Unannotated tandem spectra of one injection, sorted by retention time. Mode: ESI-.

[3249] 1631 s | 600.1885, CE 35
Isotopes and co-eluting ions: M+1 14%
productMz <- c(537.1216, 581.3066)
rel_int <- c(100, 5)

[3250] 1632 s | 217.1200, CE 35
productMz <- c(187.0725)
rel_int <- c(100)

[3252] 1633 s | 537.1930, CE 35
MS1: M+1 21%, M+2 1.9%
productMz <- c(418.2778, 436.1566)
rel_int <- c(4, 100)

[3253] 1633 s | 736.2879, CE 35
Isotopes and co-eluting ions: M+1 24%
productMz <- c(288.2219, 536.9146)
rel_int <- c(100, 4)

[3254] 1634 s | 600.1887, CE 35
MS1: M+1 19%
productMz <- c(511.2968, 537.1445, 581.3569, 582.3340)
rel_int <- c(5, 100, 6, 4)

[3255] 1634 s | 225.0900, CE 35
productMz <- c(181.0444, 207.0431)
rel_int <- c(100, 4)

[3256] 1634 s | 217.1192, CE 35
productMz <- c(187.0459, 199.0098)
rel_int <- c(100, 3)

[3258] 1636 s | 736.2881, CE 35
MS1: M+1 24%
productMz <- c(288.1888)
rel_int <- c(100)

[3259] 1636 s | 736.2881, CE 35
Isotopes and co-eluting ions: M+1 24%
productMz <- c(270.1554, 288.1641, 289.2145, 366.1376, 449.4506, 636.2623, 690.7619, 691.3778, 718.6470)
rel_int <- c(6, 100, 71, 3, 3, 5, 5, 5, 5)

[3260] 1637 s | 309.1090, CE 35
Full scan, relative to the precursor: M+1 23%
productMz <- c(127.9993, 180.1110, 264.9749, 271.1355, 272.9515, 291.2089)
rel_int <- c(100, 5, 5, 3, 5, 98)

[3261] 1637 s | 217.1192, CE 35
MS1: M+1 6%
productMz <- c(187.0563)
rel_int <- c(100)

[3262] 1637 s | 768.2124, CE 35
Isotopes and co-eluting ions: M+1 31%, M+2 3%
productMz <- c(230.1190, 316.3449, 507.4484, 595.3805, 670.6464, 678.7790, 722.0361, 724.2839, 745.8957, 750.6750)
rel_int <- c(100, 21, 43, 55, 22, 19, 69, 24, 59, 36)

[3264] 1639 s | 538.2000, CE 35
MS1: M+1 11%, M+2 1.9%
productMz <- c(436.1921, 437.2042)
rel_int <- c(100, 50)

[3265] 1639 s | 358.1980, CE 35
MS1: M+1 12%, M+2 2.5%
productMz <- c(128.0375, 130.0027, 146.0012, 209.0525, 229.1342, 312.1166, 314.2250, 340.0113, 341.1012)
rel_int <- c(49, 5, 3, 38, 100, 4, 22, 10, 4)

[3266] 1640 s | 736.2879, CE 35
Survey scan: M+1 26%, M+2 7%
productMz <- c(288.1442, 289.1918, 572.0043)
rel_int <- c(100, 73, 3)

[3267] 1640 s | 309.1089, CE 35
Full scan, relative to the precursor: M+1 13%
productMz <- c(127.9342, 180.0995, 265.1851, 291.1375)
rel_int <- c(100, 4, 3, 80)

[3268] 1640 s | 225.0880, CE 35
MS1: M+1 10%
productMz <- c(181.0269, 207.0313)
rel_int <- c(100, 3)

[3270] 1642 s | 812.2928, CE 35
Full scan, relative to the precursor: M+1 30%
productMz <- c(376.3006, 436.1723, 537.1073, 662.2720, 722.1356)
rel_int <- c(3, 53, 100, 5, 47)

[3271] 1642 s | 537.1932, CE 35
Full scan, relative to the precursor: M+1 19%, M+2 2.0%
productMz <- c(436.1624, 437.1920)
rel_int <- c(100, 45)

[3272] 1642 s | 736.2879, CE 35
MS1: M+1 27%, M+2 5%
productMz <- c(288.1859, 289.1505)
rel_int <- c(100, 71)

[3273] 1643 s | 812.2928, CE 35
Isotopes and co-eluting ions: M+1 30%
productMz <- c(376.3175, 436.1498, 437.1962, 537.1074, 538.1602, 662.2438, 722.1284, 723.2501)
rel_int <- c(3, 35, 12, 100, 31, 4, 49, 19)

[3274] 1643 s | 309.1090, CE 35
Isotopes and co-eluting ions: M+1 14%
productMz <- c(127.9196, 180.1163, 273.0644, 291.1097)
rel_int <- c(100, 4, 5, 93)

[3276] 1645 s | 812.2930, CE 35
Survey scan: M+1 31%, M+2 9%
productMz <- c(376.2811, 436.3110, 537.1670, 722.1498, 795.2972)
rel_int <- c(11, 75, 100, 67, 3)

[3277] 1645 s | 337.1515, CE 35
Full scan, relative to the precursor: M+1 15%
productMz <- c(225.1082, 251.1642, 277.2443, 295.2449, 320.1559)
rel_int <- c(5, 4, 13, 100, 14)

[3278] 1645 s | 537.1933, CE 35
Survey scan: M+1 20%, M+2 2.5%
productMz <- c(419.2991, 436.2418, 437.1930)
rel_int <- c(3, 81, 100)

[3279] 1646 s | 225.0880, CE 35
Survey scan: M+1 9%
productMz <- c(181.0380)
rel_int <- c(100)

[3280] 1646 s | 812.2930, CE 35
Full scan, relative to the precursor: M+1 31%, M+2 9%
productMz <- c(436.1996, 437.3008, 537.1395, 538.1818, 662.3389, 722.1523, 723.1909)
rel_int <- c(43, 9, 100, 33, 4, 59, 19)

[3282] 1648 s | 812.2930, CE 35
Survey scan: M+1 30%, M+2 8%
productMz <- c(436.2760, 537.1185, 662.3397, 722.1682)
rel_int <- c(47, 100, 5, 35)

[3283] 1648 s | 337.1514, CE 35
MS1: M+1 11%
productMz <- c(225.0905, 251.2231, 277.2688, 295.1998, 320.1589)
rel_int <- c(4, 3, 11, 100, 14)

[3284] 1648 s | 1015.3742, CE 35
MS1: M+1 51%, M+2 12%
productMz <- c(537.2566, 579.3799, 597.2864, 698.2455, 740.3563, 823.3994, 925.3064)
rel_int <- c(4, 5, 39, 100, 3, 5, 68)

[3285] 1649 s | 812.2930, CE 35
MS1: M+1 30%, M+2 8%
productMz <- c(436.2222, 437.2236, 537.1191, 538.2101, 662.2609, 722.0832, 723.2374)
rel_int <- c(39, 9, 100, 30, 5, 60, 18)

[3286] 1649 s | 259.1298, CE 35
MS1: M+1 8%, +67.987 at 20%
productMz <- c(128.0605, 129.9827, 145.1027, 215.2330, 241.1379)
rel_int <- c(11, 13, 6, 10, 100)

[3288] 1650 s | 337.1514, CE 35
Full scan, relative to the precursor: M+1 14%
productMz <- c(225.1601, 277.1793, 295.1437, 320.1947)
rel_int <- c(4, 11, 100, 15)

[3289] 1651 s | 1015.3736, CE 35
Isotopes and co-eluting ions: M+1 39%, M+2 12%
productMz <- c(537.3286, 579.1702, 597.2795, 698.3474, 823.2837, 925.2183)
rel_int <- c(5, 6, 38, 100, 4, 79)

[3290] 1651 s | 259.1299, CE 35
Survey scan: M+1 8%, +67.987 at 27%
productMz <- c(127.9837, 130.0361, 145.0579, 215.1391, 241.1053)
rel_int <- c(12, 11, 5, 7, 100)

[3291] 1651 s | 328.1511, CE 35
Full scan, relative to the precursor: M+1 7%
productMz <- c(127.0169, 210.1815, 212.2252, 240.2945, 248.1928, 256.2472, 267.2558, 284.1605, 292.2136, 310.1432)
rel_int <- c(6, 4, 59, 43, 12, 80, 95, 100, 7, 28)

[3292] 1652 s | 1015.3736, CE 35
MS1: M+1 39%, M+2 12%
productMz <- c(477.1763, 537.4272, 579.1809, 597.2534, 598.2820, 698.2713, 699.3096, 824.3916, 925.2559, 926.3094)
rel_int <- c(4, 4, 4, 28, 30, 53, 87, 6, 15, 100)

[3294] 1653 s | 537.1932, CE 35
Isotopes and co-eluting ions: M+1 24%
productMz <- c(219.9505, 344.9982, 418.2695, 436.2752)
rel_int <- c(4, 6, 4, 100)

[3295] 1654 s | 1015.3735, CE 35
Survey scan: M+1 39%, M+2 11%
productMz <- c(597.2948, 680.4843, 698.2573, 925.2750)
rel_int <- c(44, 3, 100, 78)

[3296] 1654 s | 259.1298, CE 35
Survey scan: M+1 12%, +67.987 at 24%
productMz <- c(127.9998, 130.0118, 145.0854, 215.1401, 241.1180)
rel_int <- c(11, 11, 4, 7, 100)

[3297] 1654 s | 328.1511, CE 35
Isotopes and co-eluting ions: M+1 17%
productMz <- c(127.0228, 212.2003, 240.1324, 248.1483, 256.2405, 266.2463, 267.1812, 284.2330, 292.1800, 310.2428)
rel_int <- c(5, 56, 51, 15, 69, 17, 99, 100, 7, 25)

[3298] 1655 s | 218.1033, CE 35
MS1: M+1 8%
productMz <- c(87.9778, 127.9092, 146.0679, 174.1590, 187.0635, 188.0911, 200.0520)
rel_int <- c(100, 4, 12, 3, 21, 15, 8)

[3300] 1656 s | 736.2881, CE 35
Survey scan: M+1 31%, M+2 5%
productMz <- c(288.1357)
rel_int <- c(100)

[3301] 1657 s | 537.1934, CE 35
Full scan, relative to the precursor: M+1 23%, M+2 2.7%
productMz <- c(219.9951, 226.1132, 344.9955, 436.2201)
rel_int <- c(6, 4, 9, 100)

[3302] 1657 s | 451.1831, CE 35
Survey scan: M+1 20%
productMz <- c(181.0570, 225.1609, 433.2961)
rel_int <- c(6, 100, 6)

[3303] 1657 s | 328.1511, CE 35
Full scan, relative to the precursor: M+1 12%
productMz <- c(195.0073, 212.0941, 222.1381, 240.2611, 248.0097, 256.2333, 266.1812, 267.2697, 284.1307, 310.2632)
rel_int <- c(7, 58, 7, 45, 9, 73, 17, 85, 100, 25)

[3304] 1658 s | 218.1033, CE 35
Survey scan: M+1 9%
productMz <- c(87.8670, 128.0118, 146.1015, 187.0793, 188.1405, 200.0402)
rel_int <- c(100, 4, 9, 15, 8, 6)

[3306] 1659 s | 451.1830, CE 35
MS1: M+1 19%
productMz <- c(181.0736, 225.1425, 433.2439)
rel_int <- c(11, 100, 4)

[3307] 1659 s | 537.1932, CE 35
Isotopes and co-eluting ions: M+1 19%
productMz <- c(219.9961, 345.1460, 376.2546, 418.2434, 436.2336)
rel_int <- c(8, 11, 5, 5, 100)

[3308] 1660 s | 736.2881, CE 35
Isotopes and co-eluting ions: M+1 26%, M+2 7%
productMz <- c(288.1745)
rel_int <- c(100)

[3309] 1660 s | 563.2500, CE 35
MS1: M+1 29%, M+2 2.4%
productMz <- c(337.2545)
rel_int <- c(100)

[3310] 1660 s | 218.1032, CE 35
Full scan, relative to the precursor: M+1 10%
productMz <- c(87.9012, 146.0623, 187.0965, 188.1654, 199.9901)
rel_int <- c(100, 12, 8, 4, 6)

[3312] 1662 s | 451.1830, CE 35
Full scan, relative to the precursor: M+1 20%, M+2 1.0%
productMz <- c(181.0433, 225.0969)
rel_int <- c(6, 100)

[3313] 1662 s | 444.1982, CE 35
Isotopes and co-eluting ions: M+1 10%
productMz <- c(181.0552, 218.0603, 225.0807, 399.3762, 400.2728)
rel_int <- c(6, 27, 100, 6, 6)

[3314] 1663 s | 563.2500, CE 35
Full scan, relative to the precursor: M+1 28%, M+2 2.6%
productMz <- c(337.1858)
rel_int <- c(100)

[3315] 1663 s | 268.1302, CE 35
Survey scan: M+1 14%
productMz <- c(109.9511, 131.0363, 154.0675, 170.0229, 179.1564, 188.1452, 206.0090, 207.1287, 224.2039, 250.1832)
rel_int <- c(12, 15, 59, 12, 16, 100, 5, 61, 60, 79)

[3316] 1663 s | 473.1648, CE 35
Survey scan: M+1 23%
productMz <- c(181.1048, 225.0675)
rel_int <- c(11, 100)

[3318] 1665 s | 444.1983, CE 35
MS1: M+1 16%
productMz <- c(181.1162, 218.1033, 225.1064, 329.1968, 399.2184, 400.2653)
rel_int <- c(5, 20, 100, 3, 4, 5)

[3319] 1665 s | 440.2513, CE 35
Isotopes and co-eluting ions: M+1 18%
productMz <- c(184.0211, 210.1509, 211.2075, 228.0270, 231.9962, 325.2657, 422.2952)
rel_int <- c(6, 30, 20, 28, 6, 94, 100)

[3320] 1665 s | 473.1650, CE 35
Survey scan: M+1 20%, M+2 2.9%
productMz <- c(181.1154, 225.0673, 247.1035)
rel_int <- c(12, 100, 4)

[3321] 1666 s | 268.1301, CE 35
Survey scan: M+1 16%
productMz <- c(109.9456, 131.0609, 153.9986, 170.1257, 179.0579, 188.1752, 206.1167, 207.0939, 224.2062, 250.1868)
rel_int <- c(14, 15, 53, 13, 14, 100, 5, 54, 51, 75)

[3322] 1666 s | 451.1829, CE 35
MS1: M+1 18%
productMz <- c(181.0976, 182.1436, 225.0648, 226.1178)
rel_int <- c(6, 4, 100, 51)

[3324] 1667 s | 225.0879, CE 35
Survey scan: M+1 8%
productMz <- c(181.0368)
rel_int <- c(100)

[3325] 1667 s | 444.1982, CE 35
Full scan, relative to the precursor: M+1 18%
productMz <- c(181.2151, 218.1745, 225.0714, 400.2289)
rel_int <- c(8, 23, 100, 3)

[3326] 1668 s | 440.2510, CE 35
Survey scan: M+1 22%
productMz <- c(184.0922, 210.0666, 211.1449, 228.0876, 307.2497, 325.2552, 396.2654, 422.3124)
rel_int <- c(10, 29, 19, 29, 13, 99, 4, 100)

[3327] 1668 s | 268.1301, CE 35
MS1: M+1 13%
productMz <- c(110.0487, 131.0733, 154.0284, 170.1172, 179.1220, 188.1787, 206.1262, 207.1675, 224.2786, 250.1666)
rel_int <- c(19, 16, 59, 14, 19, 100, 5, 65, 65, 87)

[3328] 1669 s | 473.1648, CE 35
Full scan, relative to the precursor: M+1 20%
productMz <- c(181.0750, 225.0581)
rel_int <- c(11, 100)

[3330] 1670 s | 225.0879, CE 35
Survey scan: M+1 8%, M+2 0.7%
productMz <- c(181.0417)
rel_int <- c(100)

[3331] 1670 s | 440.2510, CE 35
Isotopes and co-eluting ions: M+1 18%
productMz <- c(184.0456, 210.1147, 211.1439, 228.1020, 307.2178, 325.2510, 422.3664)
rel_int <- c(6, 28, 22, 38, 16, 85, 100)

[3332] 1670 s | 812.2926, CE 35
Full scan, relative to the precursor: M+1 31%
productMz <- c(436.2488, 537.1879, 662.3878, 722.1160)
rel_int <- c(52, 100, 3, 50)

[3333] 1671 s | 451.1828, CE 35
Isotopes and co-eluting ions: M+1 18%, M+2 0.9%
productMz <- c(180.9150, 225.0672, 226.1402)
rel_int <- c(6, 100, 44)

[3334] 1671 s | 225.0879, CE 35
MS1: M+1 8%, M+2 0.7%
productMz <- c(181.1665, 182.1590, 208.1230)
rel_int <- c(14, 100, 4)

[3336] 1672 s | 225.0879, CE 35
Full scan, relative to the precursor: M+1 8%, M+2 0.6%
productMz <- c(181.0538)
rel_int <- c(100)

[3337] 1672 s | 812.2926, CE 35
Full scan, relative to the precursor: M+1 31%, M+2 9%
productMz <- c(376.2711, 436.1895, 537.1064, 662.2935, 722.1837)
rel_int <- c(5, 46, 100, 4, 46)

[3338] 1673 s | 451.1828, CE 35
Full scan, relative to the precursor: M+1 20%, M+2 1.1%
productMz <- c(182.0945, 225.0752, 226.1360, 434.2318)
rel_int <- c(6, 100, 63, 5)

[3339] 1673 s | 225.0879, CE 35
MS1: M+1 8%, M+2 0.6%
productMz <- c(181.0689, 182.0565, 207.9851)
rel_int <- c(14, 100, 3)

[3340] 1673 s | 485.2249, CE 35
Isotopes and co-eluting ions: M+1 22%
productMz <- c(225.1602, 241.2578, 259.1553, 338.2882, 395.2265, 441.4749, 449.1704, 466.4079, 467.5417)
rel_int <- c(16, 13, 100, 4, 4, 5, 4, 3, 5)

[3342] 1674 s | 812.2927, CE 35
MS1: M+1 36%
productMz <- c(376.1787, 436.1948, 495.1956, 537.2053, 662.3952, 722.1164)
rel_int <- c(5, 44, 3, 100, 5, 50)

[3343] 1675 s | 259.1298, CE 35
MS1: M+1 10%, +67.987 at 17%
productMz <- c(128.0149, 130.0019, 215.2184, 241.0792)
rel_int <- c(11, 11, 3, 100)

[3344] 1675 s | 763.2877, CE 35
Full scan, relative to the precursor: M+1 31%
productMz <- c(436.3967, 449.4965, 499.1169, 537.1228, 601.1316, 632.2927, 700.4485, 709.7540, 727.9796, 744.5997)
rel_int <- c(29, 6, 5, 100, 5, 4, 3, 3, 6, 10)

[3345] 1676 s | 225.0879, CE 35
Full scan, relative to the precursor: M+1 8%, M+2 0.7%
productMz <- c(181.0852, 182.0400)
rel_int <- c(14, 100)

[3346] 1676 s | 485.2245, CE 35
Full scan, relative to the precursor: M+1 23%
productMz <- c(225.1278, 241.1729, 259.1512, 395.1502, 424.3850, 439.1468, 441.3473, 467.2270, 468.4101)
rel_int <- c(29, 11, 100, 7, 3, 5, 14, 10, 3)

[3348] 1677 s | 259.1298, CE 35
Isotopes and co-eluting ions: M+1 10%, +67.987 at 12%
productMz <- c(128.0194, 130.0039, 241.0751)
rel_int <- c(11, 11, 100)

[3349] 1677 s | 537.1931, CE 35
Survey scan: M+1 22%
productMz <- c(219.8406, 220.8146, 226.0443, 312.1427, 344.9715, 346.0352, 436.1868, 437.2076, 446.8878, 447.8405)
rel_int <- c(74, 16, 30, 14, 100, 29, 27, 16, 31, 11)

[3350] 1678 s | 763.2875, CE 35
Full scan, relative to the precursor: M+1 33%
productMz <- c(281.9332, 291.1997, 436.1936, 450.3396, 486.4551, 493.7549, 494.3581, 537.3699, 739.9506, 742.2337)
rel_int <- c(10, 16, 41, 20, 9, 18, 12, 100, 17, 35)

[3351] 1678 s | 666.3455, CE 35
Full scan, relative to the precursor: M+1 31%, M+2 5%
productMz <- c(440.4321, 444.1714, 447.4379, 494.3055, 501.3366, 536.1118, 538.0443, 570.2136, 623.3095, 629.9493)
rel_int <- c(100, 11, 7, 8, 9, 8, 7, 8, 11, 7)

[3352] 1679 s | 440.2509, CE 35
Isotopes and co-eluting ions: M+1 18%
productMz <- c(184.1190, 210.0631, 211.2385, 228.1949, 229.2360, 307.3073, 325.2984, 326.3265, 422.2806, 423.4270)
rel_int <- c(6, 29, 22, 36, 4, 9, 97, 20, 100, 26)

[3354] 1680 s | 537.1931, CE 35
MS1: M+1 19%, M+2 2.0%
productMz <- c(184.0888, 220.0272, 226.0357, 243.8958, 268.1264, 326.8475, 344.9909, 387.1102, 436.3383, 446.8849)
rel_int <- c(10, 85, 39, 6, 16, 6, 100, 12, 28, 24)

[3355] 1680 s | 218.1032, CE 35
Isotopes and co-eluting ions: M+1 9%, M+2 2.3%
productMz <- c(87.9190, 146.0664)
rel_int <- c(100, 11)

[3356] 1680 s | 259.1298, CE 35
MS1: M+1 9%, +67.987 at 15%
productMz <- c(127.9373, 130.0101, 215.1470, 241.1335)
rel_int <- c(13, 11, 4, 100)

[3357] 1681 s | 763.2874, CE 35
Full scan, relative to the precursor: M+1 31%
productMz <- c(403.3881, 435.9727, 492.7408, 494.3867, 515.3856, 531.5418, 537.1819, 719.1606, 733.4584, 741.9990)
rel_int <- c(15, 14, 11, 40, 19, 18, 100, 19, 11, 41)

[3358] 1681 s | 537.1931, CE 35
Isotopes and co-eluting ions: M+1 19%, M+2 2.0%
productMz <- c(183.9550, 201.9263, 219.8816, 226.0295, 344.9165, 346.0746, 387.1211, 436.1330, 446.8915, 494.1361)
rel_int <- c(7, 8, 68, 32, 100, 15, 11, 21, 29, 7)

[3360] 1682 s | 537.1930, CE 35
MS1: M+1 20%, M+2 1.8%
productMz <- c(184.0650, 201.8709, 219.9908, 226.1065, 268.2241, 326.9672, 344.9529, 387.1782, 436.2675, 447.1147)
rel_int <- c(9, 10, 82, 34, 24, 7, 100, 9, 23, 27)

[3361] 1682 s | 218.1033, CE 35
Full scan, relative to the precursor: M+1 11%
productMz <- c(87.9899, 146.0586)
rel_int <- c(100, 12)

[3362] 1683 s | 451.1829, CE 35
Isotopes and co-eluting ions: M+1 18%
productMz <- c(181.0151, 225.1256, 433.1134)
rel_int <- c(7, 100, 3)

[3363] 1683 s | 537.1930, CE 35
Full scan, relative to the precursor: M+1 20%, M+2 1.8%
productMz <- c(219.9411, 220.9680, 226.0491, 243.8362, 326.9392, 344.9298, 345.9882, 387.0913, 436.2024, 446.9149)
rel_int <- c(68, 7, 34, 7, 9, 100, 17, 10, 18, 27)

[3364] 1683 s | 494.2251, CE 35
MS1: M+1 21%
productMz <- c(238.2212, 247.0790, 267.2648, 268.2033, 404.1667, 450.1016, 476.3247)
rel_int <- c(3, 3, 7, 100, 4, 3, 8)

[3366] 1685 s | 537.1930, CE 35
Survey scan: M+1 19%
productMz <- c(184.0478, 201.9089, 220.0521, 226.1200, 268.2238, 326.8497, 344.9549, 387.1713, 436.2110, 447.0223)
rel_int <- c(7, 6, 65, 31, 27, 10, 100, 9, 20, 19)

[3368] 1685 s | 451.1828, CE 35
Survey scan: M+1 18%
productMz <- c(181.1349, 225.1177)
rel_int <- c(8, 100)

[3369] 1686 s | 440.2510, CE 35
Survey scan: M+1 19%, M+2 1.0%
productMz <- c(184.0134, 210.0492, 211.1793, 228.1166, 307.3058, 325.2514, 326.2428, 396.3897, 422.3081, 423.2991)
rel_int <- c(7, 29, 23, 33, 9, 92, 17, 3, 100, 28)

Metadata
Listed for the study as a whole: food metagenome, blank sample
Mass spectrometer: LTQ-FT (Thermo Fisher Scientific)
Sample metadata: food: Cheese (Parmesan); organism: food metagenome
Project: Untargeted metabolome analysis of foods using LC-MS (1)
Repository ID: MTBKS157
